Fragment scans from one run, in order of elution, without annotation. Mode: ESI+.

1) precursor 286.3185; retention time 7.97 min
strong (>30%): 172.0586 204.1642 220.9312 243.2315 244.2332 260.9939 261.2205 261.2426 262.2505
medium (5-30%): 143.0855

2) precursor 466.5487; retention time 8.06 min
strong (>30%): 195.1821 276.9908 306.2383 317.9570 332.0357 348.1143 358.9214 400.0152 403.1324 451.8920

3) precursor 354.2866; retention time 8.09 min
strong (>30%): 121.0993 125.1361 155.1853 171.0735 249.0573 287.1877 311.2396 313.3076 331.2965 336.1725

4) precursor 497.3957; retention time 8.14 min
strong (>30%): 494.5627 495.5678
medium (5-30%): 140.8164 342.7543 362.9347 374.2665 385.1812 456.2221 464.2450 471.3694

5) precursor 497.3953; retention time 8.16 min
strong (>30%): 494.5648 495.5672
medium (5-30%): 226.9521 277.1264 321.2359 362.9227 383.3071 387.1705 438.7125 494.8104

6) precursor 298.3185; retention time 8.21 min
strong (>30%): 189.1614 207.1731
medium (5-30%): 95.0859 133.0996 143.1427 149.1305 165.1648 208.1766 226.1850 228.2313

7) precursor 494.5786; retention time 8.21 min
strong (>30%): 149.1359 150.0731 191.0278 261.1774 287.0677 303.1461 406.3130 425.3257 432.7425 452.5011

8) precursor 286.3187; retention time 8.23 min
strong (>30%): 222.1708 227.1254 231.1729 234.1681 243.2545 245.1486 252.2008 263.0425 276.7086 284.2905

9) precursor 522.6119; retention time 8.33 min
strong (>30%): 135.0474 215.1048 226.9455 255.0870 407.3682 413.3258 424.8863 482.7707 484.7976 491.0624

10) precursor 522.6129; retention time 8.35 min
strong (>30%): 270.3132 277.1759 328.2237 331.0531 387.8246 391.1870 455.1593 475.1703 479.3836 519.3221

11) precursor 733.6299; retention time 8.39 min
strong (>30%): 321.2401 322.2428
medium (5-30%): 102.9651 138.0103 226.0861 292.0392 298.1283 323.2460 435.3255 565.0220

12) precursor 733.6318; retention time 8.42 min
strong (>30%): 321.2386
medium (5-30%): 322.2418 323.2424
weak (<5%): 248.1371 320.2676 326.2795 381.2172 389.2487 393.2682 687.3762

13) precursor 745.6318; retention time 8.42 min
strong (>30%): 321.2386
medium (5-30%): 138.0921 304.1795 322.2429 351.1059 360.8806 433.2806 448.3149 591.2790 608.8792

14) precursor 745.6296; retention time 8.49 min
strong (>30%): 321.2371
medium (5-30%): 158.9663 294.0595 322.2452 371.1650 430.8561 466.5241 585.4373 709.3701 723.1993

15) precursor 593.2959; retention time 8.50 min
strong (>30%): 137.0837 166.0884 267.1618 461.2258 494.5684 533.2535 534.2664 546.7779 562.9897 591.2704

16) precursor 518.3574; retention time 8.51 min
strong (>30%): 107.0398 300.2422 354.0659 515.3980 516.3513
medium (5-30%): 322.2405 475.4743 498.4963 515.3383 515.8555

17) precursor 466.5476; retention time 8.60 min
strong (>30%): 123.1137 189.0907 207.1699 242.2851 266.1901 283.2699 433.7659 439.7346 440.7996 451.3462

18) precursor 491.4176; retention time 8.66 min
strong (>30%): 183.9099 242.2826 335.3289 357.1506 405.0817 425.1244 443.1796 453.2925 488.3758 489.5024

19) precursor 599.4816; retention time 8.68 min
strong (>30%): 279.1920 280.1924 301.2092 321.2404 343.2586
medium (5-30%): 109.1028 179.0707 223.0859 283.2667 575.4496

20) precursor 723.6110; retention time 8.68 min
strong (>30%): 245.1519 246.1520 443.3116 721.5763
medium (5-30%): 229.1115 301.2126 329.2166 345.1929 481.3205 720.4844

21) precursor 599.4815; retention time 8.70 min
strong (>30%): 279.1920
medium (5-30%): 231.1149 280.1919 301.2158 321.2390 333.1538 342.2572 343.2567 401.2504 597.2928

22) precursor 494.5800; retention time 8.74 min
strong (>30%): 165.1331 195.1375 226.9477 236.1463 242.2897 274.0273 279.1479 461.3032 491.4116 492.4030

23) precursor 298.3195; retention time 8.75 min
strong (>30%): 257.2462
medium (5-30%): 115.0825 124.0872 133.0990 189.1639 207.1721 208.1770 239.2348 258.2500 275.2574

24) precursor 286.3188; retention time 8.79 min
strong (>30%): 123.0827 213.1689 216.0930 220.9345 231.1721 240.1832 244.1809 271.2012 284.1045 284.2927

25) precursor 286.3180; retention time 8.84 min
strong (>30%): 284.2939
medium (5-30%): 116.0046 159.8562 195.1655 257.2477 274.1989
weak (<5%): 99.1202 160.8997 163.1545 226.9131

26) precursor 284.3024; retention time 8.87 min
strong (>30%): 100.1194 127.1479 144.1377 184.0292 204.1560 205.0528 217.9757 231.2905 241.1490 244.0227

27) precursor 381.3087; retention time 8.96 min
strong (>30%): 197.0804 243.1405 295.1942 301.2097 313.2051 331.2178 337.3411 342.7582 379.1961 379.2815

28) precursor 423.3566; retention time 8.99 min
strong (>30%): 123.1158 127.9816 160.0700 162.9687 244.9652 267.1975 296.1350 313.2033 369.7861 420.3044

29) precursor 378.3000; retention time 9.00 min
strong (>30%): 112.0241 127.9614 145.9375 184.8912 281.2166 295.2007 313.1721 331.2175 336.9129 348.2773

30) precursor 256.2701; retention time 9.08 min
strong (>30%): 116.0495 117.0853 145.1235 150.1389 157.0974 159.1321 174.9028 195.1318 196.1619 208.0817

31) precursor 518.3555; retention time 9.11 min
strong (>30%): 158.9664 168.8986 224.0200 270.3173 375.9970 381.2990 442.6524 450.7838 462.1242 515.3629

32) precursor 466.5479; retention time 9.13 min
strong (>30%): 135.0821 189.9781 214.2562 342.7609 365.2870 416.3024 425.3310 428.1541 433.3340 453.3391

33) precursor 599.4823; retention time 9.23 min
strong (>30%): 279.1917
medium (5-30%): 280.1938 321.2335 343.2585 597.4437
weak (<5%): 206.9547 282.1917 303.2025 321.2649 322.2365

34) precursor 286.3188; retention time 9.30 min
strong (>30%): 189.1612 205.0064 231.1796 243.1768 249.9553 260.1421 260.8938 266.1147 268.3010 284.2917

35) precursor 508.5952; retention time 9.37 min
strong (>30%): 166.0526 186.9729 226.9551 230.1837 238.9101 373.0622 374.8519 421.3336 445.7989 461.3325

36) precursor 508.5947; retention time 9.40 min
strong (>30%): 135.0824 138.0502 218.1225 256.3004 288.9222 304.9093 307.7553 321.2412 461.3164 506.5672

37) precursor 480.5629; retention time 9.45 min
strong (>30%): 140.0687 170.9849 217.9727 228.1290 324.0656 325.2095 341.3188 382.3028 440.3246 443.2855

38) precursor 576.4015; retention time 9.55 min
strong (>30%): 174.9476 226.9459 234.9305 264.8635 267.1747 358.7740 442.8646 507.1050 511.4114 553.3876

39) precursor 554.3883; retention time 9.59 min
strong (>30%): 161.1314 341.2431 460.3640 503.4788 543.8784 551.4687 552.4213
medium (5-30%): 148.9902 157.1076 340.3488

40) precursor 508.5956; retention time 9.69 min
strong (>30%): 158.9695 259.1782 267.0749 269.1411 272.9552 299.0994 409.1236 424.1380 506.4016 506.5677

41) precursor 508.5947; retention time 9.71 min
strong (>30%): 191.1742 205.1272 210.1142 329.2445 361.2562 397.2462 425.2944 448.4976 505.4256 506.4239

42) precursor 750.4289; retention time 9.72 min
strong (>30%): 709.3817 710.3835 711.3784
medium (5-30%): 185.1381 225.1630 512.2874 695.3365 696.3468 712.3823 747.5687

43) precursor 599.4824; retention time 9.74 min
strong (>30%): 279.1932
medium (5-30%): 170.0359 280.1957 343.2624
weak (<5%): 344.2618 452.3616 465.2187

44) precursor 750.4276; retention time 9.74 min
strong (>30%): 709.3835 710.3851 711.3801
medium (5-30%): 311.8441 333.2343 693.3438 711.4589 712.3800 713.3708 747.5974

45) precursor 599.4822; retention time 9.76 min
strong (>30%): 279.1926
medium (5-30%): 158.9570 226.9564 280.1947 329.2427 343.2587 452.3637
weak (<5%): 170.0372 176.0715 322.0702

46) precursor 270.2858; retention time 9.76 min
strong (>30%): 90.9726 98.0986 150.8940 204.0257 223.8511 224.9154 249.1142 252.2654 254.1879 261.1751

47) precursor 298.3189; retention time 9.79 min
strong (>30%): 117.0728 119.0820 125.0896 137.0945 151.1058 182.9162 184.8910 190.1649 207.1737 253.1640

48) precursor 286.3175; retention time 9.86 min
strong (>30%): 126.0079 163.1492 184.8885 215.1256 223.1748 234.1837 243.8786 283.9099 284.2953 284.3326

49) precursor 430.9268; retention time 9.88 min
strong (>30%): 226.9502
medium (5-30%): 158.9627 165.0971 206.9865 227.9528 320.8650 428.3049 429.2972 429.3257 429.3686

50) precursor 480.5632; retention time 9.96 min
strong (>30%): 96.0724 111.1180 166.1756 217.1415 226.2537 321.2422 415.9090 417.4691 441.3484 478.5488

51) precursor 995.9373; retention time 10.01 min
strong (>30%): 522.5958 523.5980
medium (5-30%): 117.0683 226.9520 283.1632 388.8494 397.0001 498.9330 509.5879 518.1420

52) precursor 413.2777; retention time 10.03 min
strong (>30%): 109.1002 301.1446 410.4706 411.4019 411.4756
medium (5-30%): 127.1100 219.2128 239.0585 371.1572 393.3745

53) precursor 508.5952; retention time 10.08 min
strong (>30%): 226.9476 233.1185 252.8904 256.2984 270.3170 301.1356 342.1862 359.6675 505.5771 506.4188

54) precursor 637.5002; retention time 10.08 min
strong (>30%): 107.0829 178.1419 226.9504 315.2315 357.2377 362.9249 430.9092 603.5225 634.4207 635.4641

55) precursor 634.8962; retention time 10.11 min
strong (>30%): 125.1335 158.9621 226.9483 362.9218 506.3339
medium (5-30%): 213.1594 241.0804 249.1349 411.2661 430.9149

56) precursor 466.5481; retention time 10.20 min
strong (>30%): 114.9035 149.9857 173.0238 211.2033 332.9363 343.2562 349.7917 382.7666 442.7709 455.1990

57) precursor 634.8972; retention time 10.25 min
strong (>30%): 123.0826 158.9633 226.9489 357.2334 358.2393 362.9235 430.9099 498.8985 566.8891 632.4882

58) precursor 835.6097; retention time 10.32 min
strong (>30%): 226.9494 288.9234 363.1941 445.2631 559.4384 566.8930 665.4532 702.8652 803.5468 817.5660

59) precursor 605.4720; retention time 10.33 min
strong (>30%): 193.1191 194.1243 205.0899 603.4107
medium (5-30%): 137.1305 157.0653 275.1966 329.1757 603.4695 603.5065

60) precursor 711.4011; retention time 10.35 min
strong (>30%): 313.1770 353.2046 664.5336
medium (5-30%): 226.9481 272.1739 312.2036 341.2021 354.2184 383.2491 663.5303

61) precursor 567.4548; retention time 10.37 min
strong (>30%): 226.9528 341.2439 362.9240 430.9073 564.4496 565.4504
medium (5-30%): 294.9425 315.2339 339.2211 565.6052

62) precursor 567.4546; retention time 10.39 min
strong (>30%): 226.9507 341.2473 362.9248 430.9179 565.4557
medium (5-30%): 158.9641 227.9589 294.9400 363.9350 564.4435

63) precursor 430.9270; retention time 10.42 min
strong (>30%): 226.9514
medium (5-30%): 158.9642 165.0926 320.8543 354.3329 362.9241 403.4307 429.2844 429.3232 429.4111

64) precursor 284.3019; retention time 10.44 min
strong (>30%): 103.0987 110.0300 142.1636 148.9393 167.1009 198.1857 198.7802 233.8888 233.9101 251.1629

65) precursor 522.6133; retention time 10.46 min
strong (>30%): 270.3154 271.3197 388.8455 520.5797

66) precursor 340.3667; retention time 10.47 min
strong (>30%): 96.9603 111.1161 116.0626 178.1716 183.8456 220.8767 239.1472 245.0871 273.1725 338.3449

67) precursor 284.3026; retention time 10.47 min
strong (>30%): 98.9637 182.1924 184.1723 193.8720 198.1772 199.8816 220.8737 261.8994 265.1976 282.2560

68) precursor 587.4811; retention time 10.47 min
strong (>30%): 549.3926 585.4399
medium (5-30%): 121.1058 229.0830 313.0890 321.2806 377.2722 385.9306 402.2756 422.1625

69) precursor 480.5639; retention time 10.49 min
strong (>30%): 226.9433 229.2609 242.2723 250.1640 255.0799 255.2280 256.2987 270.3174 417.9867 478.3866

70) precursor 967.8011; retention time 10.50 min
strong (>30%): 494.5613 495.3805 496.3845
medium (5-30%): 135.1172 158.9617 226.9490 389.8624 495.5712 496.5699 497.3980

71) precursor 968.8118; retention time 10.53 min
strong (>30%): 494.5614 495.3803 495.5643 496.3846
medium (5-30%): 226.9524 362.9201 430.9279 496.5681 497.3814 901.5554

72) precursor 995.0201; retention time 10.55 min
strong (>30%): 522.5972 523.5966
medium (5-30%): 163.1115 226.9535 336.9321 488.8264 524.6011 525.4255 526.4233 823.3188

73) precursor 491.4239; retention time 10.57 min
strong (>30%): 165.0916 207.1005 242.2872 473.3954 474.4058
medium (5-30%): 135.0805 270.3142 451.3902 489.3902 489.4210

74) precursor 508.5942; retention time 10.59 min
strong (>30%): 158.9617 200.9072 226.9554 256.2609 256.2996 327.2443 469.3664 505.3466 505.4258 506.5690

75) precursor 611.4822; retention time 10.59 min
strong (>30%): 151.1089 226.9498 235.0884 253.1571 272.1759 273.1461 320.8776 383.2482 609.4437 609.4865

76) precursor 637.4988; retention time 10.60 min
strong (>30%): 158.9616 226.9494 357.2343 362.9247 430.9040 634.4887 635.4679
medium (5-30%): 249.1439 407.2368 635.3265

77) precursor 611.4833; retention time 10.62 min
strong (>30%): 235.0885 286.2021 294.2685 298.1495 331.1886 383.2560 495.3382 573.4567 608.4677 609.4548

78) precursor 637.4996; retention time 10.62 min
strong (>30%): 226.9547 249.1458 362.9243 430.9136 498.8955 634.6462 635.4654
medium (5-30%): 383.2490 634.4153 635.3166

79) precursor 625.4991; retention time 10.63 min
strong (>30%): 279.1927 623.4614
medium (5-30%): 226.9510 255.1945 280.1902 311.2897 312.2888 340.3604 623.3394 623.6129

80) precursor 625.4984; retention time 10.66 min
strong (>30%): 279.1893 369.2737 623.4658
medium (5-30%): 158.9606 205.1550 223.1693 226.9540 311.2904 505.4064 622.6398

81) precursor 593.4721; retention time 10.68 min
strong (>30%): 315.2262 343.2569 590.4773 591.4941
medium (5-30%): 301.2116 316.2292 341.2473 456.8424 495.3806 549.3654

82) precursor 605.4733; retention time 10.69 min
strong (>30%): 235.0921 603.4355
medium (5-30%): 122.0931 129.0692 142.8190 226.9495 236.0924 329.1618 445.3109 602.4910

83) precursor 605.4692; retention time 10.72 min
strong (>30%): 235.0936 603.4330
medium (5-30%): 135.1218 158.9591 193.1180 222.0940 236.0999 256.2572 329.1627 362.9295

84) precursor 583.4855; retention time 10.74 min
strong (>30%): 127.0805 286.3098 351.7931 359.2585 473.3271 511.3741 567.4361 568.4440 580.5513 581.4499

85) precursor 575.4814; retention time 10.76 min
strong (>30%): 226.9511 279.1892 573.4490
medium (5-30%): 158.9615 213.0850 249.1446 277.1739 345.2827 511.4011 541.3254

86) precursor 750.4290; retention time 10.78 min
strong (>30%): 709.3811 710.3823 711.3823
medium (5-30%): 226.9494 712.3839 713.3876
weak (<5%): 158.9637 321.2343 362.9180 693.3484

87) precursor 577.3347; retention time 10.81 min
strong (>30%): 535.2713 536.2731 575.4609
medium (5-30%): 279.1908 435.2470 447.2171 506.2272 507.2716 534.2605 537.2806

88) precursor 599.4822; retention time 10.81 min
strong (>30%): 158.9629 226.9520 235.0945 248.1805 279.1911 362.9238 597.4489 597.4823
medium (5-30%): 319.2308 329.2048

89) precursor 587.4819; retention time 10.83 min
strong (>30%): 279.1934 359.2503 361.2675 585.4456
medium (5-30%): 159.1190 360.2505 511.3694 530.3802 549.3692 584.4548

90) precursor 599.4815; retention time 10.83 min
strong (>30%): 158.9594 226.9495 235.0928 249.1425 279.1885 280.1905 321.1705 357.2402 362.9229 597.4486

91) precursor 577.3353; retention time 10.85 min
strong (>30%): 535.2702 536.2718 575.4619
medium (5-30%): 279.1906 435.2508 461.2306 507.2746 508.2742 534.2675 549.3250

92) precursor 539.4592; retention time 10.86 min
strong (>30%): 261.1425
medium (5-30%): 262.1437 284.3492 285.2951 313.2052 521.4869 536.5820 536.6158 537.4339 537.6107

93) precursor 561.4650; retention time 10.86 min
strong (>30%): 171.0054 279.1873 281.2265 329.2377 498.3938 558.4523 558.5609 559.3827 559.4564 559.5010

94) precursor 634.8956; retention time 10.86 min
strong (>30%): 226.9492 294.9304 357.2006 357.2365 362.9238 410.2619 430.9156 498.9013 566.8811 632.5264

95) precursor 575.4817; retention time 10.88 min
strong (>30%): 279.1906 535.2701 536.2755
medium (5-30%): 447.2200 489.2615 506.2229 507.2774 572.4559 573.4359 573.4660

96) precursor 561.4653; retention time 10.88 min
strong (>30%): 279.1925 559.3923 559.4564 559.5079
medium (5-30%): 120.9919 199.0299 239.1610 242.2133 333.2338 428.3695

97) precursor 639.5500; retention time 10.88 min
strong (>30%): 637.4767
medium (5-30%): 263.2726 327.2299 341.2307 353.2038 358.2480 365.2431 636.4003 636.4467 636.5058

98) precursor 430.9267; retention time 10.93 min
strong (>30%): 226.9496
medium (5-30%): 158.9642 189.0853 191.0114 226.9040 235.8895 353.1903 428.7235 429.3006 429.3686

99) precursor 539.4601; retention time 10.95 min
strong (>30%): 261.1452
medium (5-30%): 262.1453 536.6089 537.6155
weak (<5%): 263.1542 268.9617 492.5461

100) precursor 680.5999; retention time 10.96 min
strong (>30%): 249.1430 289.1760 329.2076 639.5292
medium (5-30%): 248.1734 287.1983 319.2607 357.2368 359.2591 677.4447

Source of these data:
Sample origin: Cyanobacteria
MS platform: maXis
Study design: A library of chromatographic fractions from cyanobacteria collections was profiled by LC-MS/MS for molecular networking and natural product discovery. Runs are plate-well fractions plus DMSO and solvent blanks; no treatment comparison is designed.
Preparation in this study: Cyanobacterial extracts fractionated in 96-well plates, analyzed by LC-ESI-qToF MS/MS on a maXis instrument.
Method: LC-ESI-qToF MS/MS, maXis
Data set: Cyanobacteria
